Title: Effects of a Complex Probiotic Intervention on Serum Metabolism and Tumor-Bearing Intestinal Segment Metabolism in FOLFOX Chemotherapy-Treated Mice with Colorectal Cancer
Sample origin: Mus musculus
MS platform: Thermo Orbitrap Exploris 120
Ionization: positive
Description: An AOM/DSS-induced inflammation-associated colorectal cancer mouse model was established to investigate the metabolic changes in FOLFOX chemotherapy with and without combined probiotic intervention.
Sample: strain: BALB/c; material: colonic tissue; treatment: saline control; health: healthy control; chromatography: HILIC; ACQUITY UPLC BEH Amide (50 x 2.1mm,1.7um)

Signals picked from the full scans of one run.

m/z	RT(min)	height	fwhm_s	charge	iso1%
89.107	3.51	1.6e6	10	-	-
74.096	3.51	1.0e6	13	-	-
206.048	3.51	9.5e5	3	-	-
156.149	3.51	5.0e5	11	-	-
146.980	3.51	3.7e5	12	-	-
178.107	3.52	3.8e6	9	1	8
114.066	3.52	1.7e6	10	1	6
354.077	3.52	1.6e6	3	-	-
118.086	3.52	1.3e6	12	1	7
230.113	3.52	9.6e5	3	-	-
275.135	3.52	8.4e5	3	-	-
289.187	3.52	8.4e5	5	-	-
288.167	3.52	7.2e5	3	-	-
132.066	3.52	4.0e5	10	-	-
74.060	3.52	3.3e5	11	-	-
257.124	3.52	2.5e5	5	-	-
199.119	3.52	2.3e5	7	-	-
278.076	3.53	2.9e6	5	1	9
332.095	3.53	2.7e6	3	1	12
160.108	3.53	2.4e6	3	-	-
253.015	3.53	2.1e6	3	-	-
174.087	3.53	1.5e6	8	1	8
310.113	3.53	1.4e6	3	-	-
116.070	3.53	1.2e6	9	-	-
274.092	3.53	1.2e6	3	-	-
255.145	3.53	1.1e6	3	-	-
406.132	3.53	1.0e6	9	1	16
318.987	3.53	8.9e5	2	-	-
295.025	3.53	8.7e5	3	-	-
375.235	3.53	8.5e5	3	-	-
215.139	3.53	8.0e5	5	-	-
379.008	3.53	7.3e5	3	-	-
171.149	3.53	7.3e5	15	-	-
175.108	3.53	6.8e5	4	-	-
292.103	3.53	6.7e5	3	-	-
234.133	3.53	5.0e5	3	-	-
162.105	3.53	4.4e5	3	-	-
102.055	3.53	4.4e5	7	-	-
120.011	3.53	2.8e5	4	-	-
275.171	3.53	2.5e5	4	-	-
